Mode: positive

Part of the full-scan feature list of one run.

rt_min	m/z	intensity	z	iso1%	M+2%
0.13	143.962	3.9e1	-	-	-
0.20	145.931	3.8e1	-	-	-
0.32	145.933	4.1e1	-	-	-
0.44	145.931	3.8e1	-	-	-
0.52	143.960	4.9e1	-	-	-
0.63	158.002	5.5e1	-	-	-
0.67	112.112	8.2e1	-	-	-
0.70	129.139	8.7e1	-	-	-
0.71	415.875	7.4e1	-	-	-
0.71	130.019	4.7e1	-	-	-
0.72	412.919	1.3e2	-	-	-
0.72	413.882	1.2e2	-	-	-
0.72	216.953	1.2e2	-	-	-
0.72	524.904	1.2e2	-	-	-
0.72	314.925	1.2e2	-	-	-
0.72	411.923	1.2e2	-	-	-
0.72	265.933	1.0e2	-	-	-
0.72	686.818	1.0e2	-	-	-
0.72	900.805	1.0e2	1	51	55
0.72	110.266	9.7e1	-	-	-
0.72	123.043	9.0e1	-	-	-
0.72	525.905	8.8e1	-	-	-
0.72	680.828	8.7e1	-	-	-
0.72	770.846	8.6e1	-	-	-
0.72	386.917	8.2e1	-	-	-
0.72	430.888	7.5e1	-	-	-
0.72	682.823	7.3e1	-	-	-
0.72	267.927	7.0e1	-	-	-
0.72	224.910	6.7e1	-	-	-
0.72	768.840	6.4e1	-	-	-
0.72	659.852	6.2e1	-	-	-
0.72	105.005	6.1e1	-	-	-
0.72	610.892	6.1e1	-	-	-
0.72	559.855	5.9e1	-	-	-
0.72	450.889	5.8e1	-	-	-
0.72	613.882	5.8e1	-	-	-
0.72	529.878	5.7e1	-	-	-
0.72	898.796	5.7e1	-	-	-
0.72	698.811	5.5e1	-	-	-
0.72	116.988	4.4e1	-	-	-
0.72	530.864	4.4e1	-	-	-
0.72	156.018	4.2e1	-	-	-
0.72	153.038	4.1e1	-	-	-
0.72	740.828	3.8e1	-	-	-
0.72	886.801	3.7e1	-	-	-
0.73	313.921	1.1e2	-	-	-
0.73	222.908	9.6e1	-	-	-
0.73	270.948	9.3e1	-	-	-
0.73	296.943	8.5e1	-	-	-
0.73	100.026	8.2e1	-	-	-
0.73	238.887	8.2e1	-	-	-
0.73	110.314	7.9e1	-	-	-
0.73	688.815	6.8e1	1	51	-
0.73	416.885	6.5e1	-	-	-
0.73	784.823	6.2e1	-	-	-
0.73	401.908	6.1e1	-	-	-
0.73	574.838	6.0e1	-	-	-
0.73	899.793	5.7e1	-	-	-
0.73	697.817	5.2e1	-	-	-
0.73	694.812	4.9e1	-	-	-
0.73	513.886	4.7e1	-	-	-
0.73	588.814	4.4e1	-	-	-
0.73	580.834	4.4e1	-	-	-
0.73	115.990	4.1e1	-	-	-
0.73	255.944	3.9e1	-	-	-
0.73	695.812	3.8e1	-	-	-
0.73	801.803	3.7e1	-	-	-
0.74	149.956	8.3e1	-	-	-
0.74	660.855	5.0e1	-	-	-
0.74	772.834	4.4e1	-	-	-
0.74	773.830	4.2e1	-	-	-
0.74	596.805	4.1e1	-	-	-
0.83	222.032	1.3e2	-	-	-
0.83	297.072	8.5e1	-	-	-
0.85	131.054	6.8e1	-	-	-
0.85	449.734	4.8e1	-	-	-
0.85	133.060	3.9e1	-	-	-
0.86	104.357	1.2e2	-	-	-
0.86	105.113	1.1e2	-	-	-
0.86	174.896	1.1e2	-	-	-
0.86	102.055	7.8e1	-	-	-
0.86	104.403	7.2e1	-	-	-
0.86	352.968	4.3e1	-	-	-
0.86	249.039	3.9e1	-	-	-
0.86	120.066	3.8e1	-	-	-
0.87	310.828	5.4e1	-	-	-
0.87	189.134	5.4e1	-	-	-
0.87	291.130	4.3e1	-	-	-
0.90	115.087	4.9e1	-	-	-
0.91	886.207	1.3e2	-	-	-
0.92	770.126	1.3e2	-	-	-
0.92	783.221	1.2e2	-	-	-
0.92	127.041	1.0e2	-	-	-
0.92	360.148	7.7e1	-	-	-
0.92	194.085	7.2e1	-	-	-
0.92	1314.236	5.9e1	-	-	-
0.92	507.114	5.1e1	-	-	-
0.93	292.085	1.3e2	-	-	-
0.93	448.164	1.3e2	-	-	-
0.93	332.131	1.3e2	-	-	-
0.93	261.036	1.1e2	-	-	-
0.93	613.161	1.1e2	-	-	-
0.93	337.089	1.0e2	-	-	-
0.93	778.075	9.8e1	-	-	-
0.93	238.038	8.9e1	-	-	-
0.93	145.052	8.4e1	-	-	-
0.93	118.034	8.2e1	-	-	-
0.93	972.139	7.6e1	-	-	-
0.93	1120.191	7.1e1	-	-	-
0.93	163.060	7.0e1	-	-	-
0.93	133.062	6.5e1	-	-	-
0.93	1023.159	5.7e1	-	-	-
0.93	1079.204	5.5e1	-	-	-
0.93	575.069	5.4e1	-	-	-
0.93	683.146	4.9e1	-	-	-
0.94	665.130	9.9e1	-	-	-
0.94	859.137	7.6e1	-	-	-
0.94	697.136	6.3e1	-	-	-
0.94	115.040	5.4e1	-	-	-
0.95	517.012	8.3e1	-	-	-
0.95	1077.210	6.7e1	-	-	-
0.95	265.019	6.7e1	-	-	-
0.95	264.023	6.5e1	-	-	-
0.95	437.953	3.7e1	-	-	-
0.96	705.087	1.3e2	1	33	45
0.96	726.121	7.2e1	-	-	-
0.96	615.171	7.1e1	-	-	-
0.96	691.089	5.4e1	-	-	-
0.96	435.958	1.3e2	-	-	-
0.96	162.024	5.1e1	-	-	-
0.97	384.007	1.2e2	-	-	-
0.97	435.952	1.1e2	-	-	-
0.97	233.059	6.4e1	-	-	-
0.97	421.956	4.6e1	-	-	-
1.01	189.039	5.3e1	-	-	-
1.03	230.990	6.7e1	-	-	-
1.04	786.092	4.1e1	-	-	-
1.05	148.056	6.5e1	-	-	-
1.05	396.036	3.9e1	-	-	-
1.07	495.014	6.8e1	1	19	-
1.07	251.069	4.1e1	-	-	-
1.14	348.047	8.5e1	-	-	-
1.22	157.015	5.5e1	-	-	-
1.22	309.096	5.4e1	-	-	-
1.23	260.972	3.9e1	-	-	-
1.24	129.022	5.2e1	-	-	-
1.25	177.038	1.2e2	-	-	-
1.25	141.017	9.9e1	-	-	-
1.26	229.952	4.7e1	-	-	-
1.26	129.018	4.6e1	-	-	-
1.29	256.080	1.2e2	-	-	-
1.29	124.039	9.5e1	-	-	-
1.31	157.018	3.8e1	-	-	-
1.33	348.059	1.2e2	-	-	-
1.33	115.040	5.7e1	-	-	-
1.33	131.091	5.4e1	-	-	-
1.34	189.041	4.6e1	-	-	-
1.36	113.965	5.9e1	-	-	-
1.39	158.005	3.8e1	-	-	-
1.44	158.963	5.8e1	-	-	-
1.45	150.058	1.2e2	-	-	-
1.45	133.032	8.3e1	-	-	-
1.45	362.011	4.0e1	-	-	-
1.45	668.092	3.9e1	-	-	-
1.47	162.023	1.3e2	-	-	-
1.47	615.173	1.1e2	1	32	-
1.47	148.045	6.7e1	-	-	-
1.47	291.064	4.9e1	-	-	-
1.47	752.054	4.2e1	-	-	-
1.48	974.211	6.9e1	-	-	-
1.48	181.047	3.8e1	-	-	-
1.48	753.065	3.7e1	-	-	-
1.49	308.518	1.3e2	-	-	-
1.49	251.069	1.2e2	-	-	-
1.49	308.594	7.9e1	-	-	-
1.49	750.052	7.8e1	-	-	-
1.49	1140.106	6.1e1	-	-	-
1.49	736.080	5.9e1	-	-	-
1.49	617.181	4.9e1	-	-	-
1.50	697.137	1.2e2	1	23	26
1.50	340.080	1.1e2	-	-	-
1.50	751.058	8.9e1	-	-	-
1.50	180.054	3.9e1	-	-	-
1.51	737.093	7.4e1	-	-	-
1.51	705.082	4.0e1	-	-	-
1.53	443.974	6.0e1	-	-	-
1.54	482.109	1.3e2	-	-	-
1.55	158.962	5.9e1	-	-	-
1.55	231.099	3.8e1	-	-	-
1.59	277.034	5.8e1	-	-	-
1.62	294.098	3.7e1	-	-	-
1.64	211.964	1.0e2	-	-	-
1.64	334.005	7.3e1	-	-	-
1.65	318.040	1.1e2	-	-	-
1.65	332.998	9.1e1	-	-	-
1.66	280.084	5.0e1	-	-	-
1.67	723.049	5.4e1	-	-	-
1.67	445.975	4.9e1	-	-	-
1.67	869.958	4.5e1	-	-	-
1.67	669.130	3.7e1	-	-	-
1.68	390.056	5.6e1	-	-	-
1.69	387.945	1.0e2	-	-	-
1.69	850.041	9.1e1	1	52	-
1.69	386.939	7.9e1	-	-	-
1.69	849.038	5.6e1	-	-	-
1.69	314.945	5.2e1	-	-	-
1.69	737.082	4.8e1	-	-	-
1.70	363.006	9.8e1	1	32	-
1.70	445.967	5.3e1	-	-	-
1.70	699.140	5.2e1	-	-	-
1.70	849.029	5.1e1	-	-	-
1.70	869.972	5.0e1	-	-	-
1.70	832.008	4.6e1	-	-	-
1.70	872.969	3.9e1	-	-	-
1.70	753.057	3.9e1	1	35	-
1.71	803.055	6.7e1	-	-	-
1.71	870.980	6.2e1	-	-	-
1.71	833.012	5.1e1	-	-	-
1.71	357.983	4.7e1	-	-	-
1.72	326.965	9.8e1	-	-	-
1.73	326.969	1.1e2	1	18	-
1.73	314.951	5.2e1	-	-	-
1.73	228.969	9.7e1	-	-	-
1.73	256.969	5.7e1	-	-	-
1.73	164.075	5.1e1	-	-	-
1.73	298.011	4.2e1	-	-	-
1.74	256.964	5.1e1	-	-	-
1.76	256.125	5.7e1	-	-	-
1.78	196.097	5.3e1	-	-	-
1.82	124.039	4.9e1	-	-	-
1.83	600.168	4.1e1	-	-	-
1.84	408.102	4.5e1	-	-	-
1.86	309.028	7.2e1	-	-	-
1.86	231.085	4.9e1	-	-	-
1.86	145.050	4.7e1	-	-	-
1.86	247.056	4.5e1	-	-	-
1.88	346.051	5.4e1	-	-	-
1.89	312.128	1.0e2	-	-	-
1.89	355.072	5.5e1	-	-	-
1.89	484.116	1.2e2	-	-	-
1.89	355.076	6.2e1	-	-	-
1.90	136.076	1.1e2	-	-	-
1.90	308.086	8.7e1	-	-	-
1.90	147.045	5.9e1	-	-	-
1.90	123.043	4.3e1	-	-	-
1.92	166.073	9.0e1	-	-	-
1.93	141.959	1.2e2	-	-	-
1.93	130.967	6.9e1	-	-	-
1.93	328.124	6.4e1	-	-	-
1.93	247.124	5.4e1	-	-	-
1.93	170.042	4.1e1	-	-	-
1.94	241.153	7.2e1	-	-	-
1.98	210.064	6.5e1	-	-	-
1.99	176.038	5.1e1	-	-	-
2.00	372.112	6.2e1	-	-	-
2.00	176.041	4.2e1	-	-	-
2.00	186.957	4.1e1	-	-	-
2.01	138.092	9.1e1	-	-	-
2.01	412.160	6.6e1	-	-	-
2.02	158.004	7.3e1	-	-	-
2.02	473.208	5.3e1	1	29	-
2.04	116.071	1.1e2	1	9	13
2.04	149.046	6.2e1	-	-	-
2.05	148.053	9.2e1	-	-	-
2.05	152.059	5.5e1	-	-	-
2.05	180.069	5.1e1	-	-	-
2.06	133.105	5.3e1	-	-	-
2.09	140.037	3.7e1	-	-	-
2.11	113.964	1.1e2	-	-	-
2.11	128.953	5.2e1	-	-	-
2.11	158.962	1.2e2	-	-	-
2.12	241.153	4.0e1	-	-	-
2.16	318.060	9.6e1	-	-	-
2.16	426.975	6.7e1	-	-	-
2.16	195.068	5.8e1	-	-	-
2.16	349.016	3.7e1	-	-	-
2.16	391.000	3.7e1	-	-	-
2.16	429.974	6.0e1	-	-	-
2.16	426.967	4.1e1	-	-	-
2.17	720.065	9.8e1	-	-	-
2.17	180.087	8.7e1	-	-	-
2.17	412.008	6.8e1	-	-	-
2.18	342.138	5.3e1	-	-	-
2.18	932.068	4.2e1	-	-	-
2.19	124.039	5.5e1	-	-	-
2.19	659.141	5.2e1	-	-	-
2.19	1057.227	3.7e1	-	-	-
2.20	684.177	4.8e1	-	-	-
2.20	478.053	4.5e1	-	-	-
2.20	771.126	4.4e1	-	-	-
2.20	692.123	4.1e1	-	-	-
2.21	1144.126	9.6e1	1	48	56
2.21	931.061	8.9e1	-	-	-
2.21	1093.113	7.0e1	-	-	-
2.21	1437.240	5.2e1	-	-	-
2.21	1546.120	4.7e1	-	-	-
2.21	316.078	4.5e1	-	-	-
2.22	1093.129	7.3e1	-	-	-
2.22	671.142	5.7e1	-	-	-
2.22	764.136	5.7e1	-	-	-
2.22	1548.146	5.6e1	1	85	-
2.22	1789.327	5.0e1	-	-	-
2.22	1174.091	4.7e1	-	-	-
2.22	1470.184	3.9e1	1	79	-
2.22	1158.123	3.7e1	1	43	46
2.23	587.193	1.1e2	1	28	-
2.23	145.050	9.4e1	-	-	-
2.23	1866.271	8.4e1	-	-	-
2.23	1466.177	7.4e1	1	130	95
2.23	1224.154	6.9e1	1	60	-
2.23	1867.248	6.8e1	1	108	-
2.23	1137.186	6.3e1	1	48	-
2.23	1416.253	6.0e1	-	-	-
2.23	1517.185	5.8e1	-	-	-
2.23	276.089	5.4e1	-	-	-
2.23	1430.278	5.2e1	1	52	-
2.23	1840.203	5.0e1	-	-	-
2.23	1601.796	4.7e1	-	-	-
2.23	1706.368	4.6e1	-	-	-
2.23	1787.811	4.2e1	2	289	-
2.23	1333.297	4.2e1	1	76	-
2.23	1437.211	3.8e1	-	-	-
2.24	1786.308	1.2e2	-	-	-
2.24	1121.155	1.1e2	1	93	37
2.24	1510.244	7.2e1	-	-	-
2.24	456.144	6.0e1	-	-	-
2.24	1496.207	5.2e1	-	-	-
2.24	1599.785	4.3e1	2	129	-
2.24	1561.299	4.3e1	-	-	-
2.24	1973.846	3.9e1	-	-	-
2.24	1519.174	3.8e1	-	-	-
2.25	609.092	7.5e1	-	-	-
2.25	1547.151	7.4e1	-	-	-
2.25	1469.180	6.5e1	-	-	-
2.25	785.061	5.8e1	-	-	-
2.25	1883.312	4.3e1	-	-	-
2.25	1512.237	4.1e1	-	-	-
2.25	1639.764	3.9e1	1	86	70
2.26	690.114	5.1e1	-	-	-
2.26	1842.234	4.9e1	1	62	-
2.26	933.069	4.0e1	-	-	-
2.27	1064.163	7.2e1	-	-	-
2.27	590.032	9.7e1	-	-	-
2.27	316.085	4.7e1	-	-	-
2.29	429.979	6.0e1	-	-	-
2.29	426.972	5.4e1	-	-	-
2.30	428.978	4.3e1	-	-	-
2.31	318.058	1.0e2	-	-	-
2.33	286.139	8.7e1	-	-	-
2.36	308.099	3.8e1	-	-	-
2.37	146.060	1.3e2	-	-	-
2.37	386.127	5.6e1	-	-	-
2.37	325.136	3.9e1	-	-	-
2.40	227.076	1.2e2	-	-	-
2.40	163.042	4.3e1	-	-	-
2.41	568.170	1.1e2	-	-	-
2.41	508.150	5.6e1	-	-	-
2.42	141.959	1.0e2	-	-	-
2.42	530.146	8.9e1	-	-	-
2.42	552.169	7.2e1	-	-	-
2.44	125.023	1.0e2	-	-	-
2.44	343.045	8.4e1	-	-	-
2.44	359.008	8.3e1	-	-	-
2.44	322.114	6.7e1	-	-	-
2.44	329.048	6.6e1	-	-	-
2.44	143.035	4.4e1	-	-	-
2.46	247.128	1.0e2	-	-	-
2.46	138.055	5.6e1	-	-	-
2.51	342.000	5.2e1	-	-	-
2.52	127.039	1.4e2	1	10	-
2.52	327.046	1.2e2	-	-	-
2.52	313.048	6.2e1	-	-	-
2.52	109.030	4.6e1	-	-	-
2.53	109.027	6.8e1	-	-	-
2.54	385.106	6.9e1	-	-	-
2.55	223.054	6.5e1	-	-	-
2.55	454.169	1.1e2	-	-	-
2.56	369.123	5.4e1	1	23	-
2.57	121.086	1.0e2	-	-	-
2.57	131.049	5.8e1	-	-	-
2.57	103.054	3.9e1	-	-	-
2.60	342.114	6.6e1	-	-	-
2.60	344.084	6.5e1	-	-	-
2.60	342.122	5.5e1	-	-	-
2.62	358.092	1.1e2	1	20	-
2.63	358.087	1.3e2	1	17	-
2.64	155.033	1.2e2	-	-	-
2.64	371.004	9.6e1	1	19	-
2.64	137.023	6.2e1	-	-	-
2.64	320.132	4.6e1	-	-	-
2.64	112.075	4.5e1	-	-	-
2.65	252.074	9.4e1	-	-	-
2.65	227.105	4.9e1	-	-	-
2.65	341.041	4.2e1	-	-	-
2.66	590.058	7.2e1	-	-	-
2.67	194.086	1.2e2	-	-	-
2.67	130.086	4.9e1	-	-	-
2.68	132.084	6.3e1	-	-	-
2.71	128.952	6.5e1	-	-	-
2.74	464.014	3.7e1	-	-	-
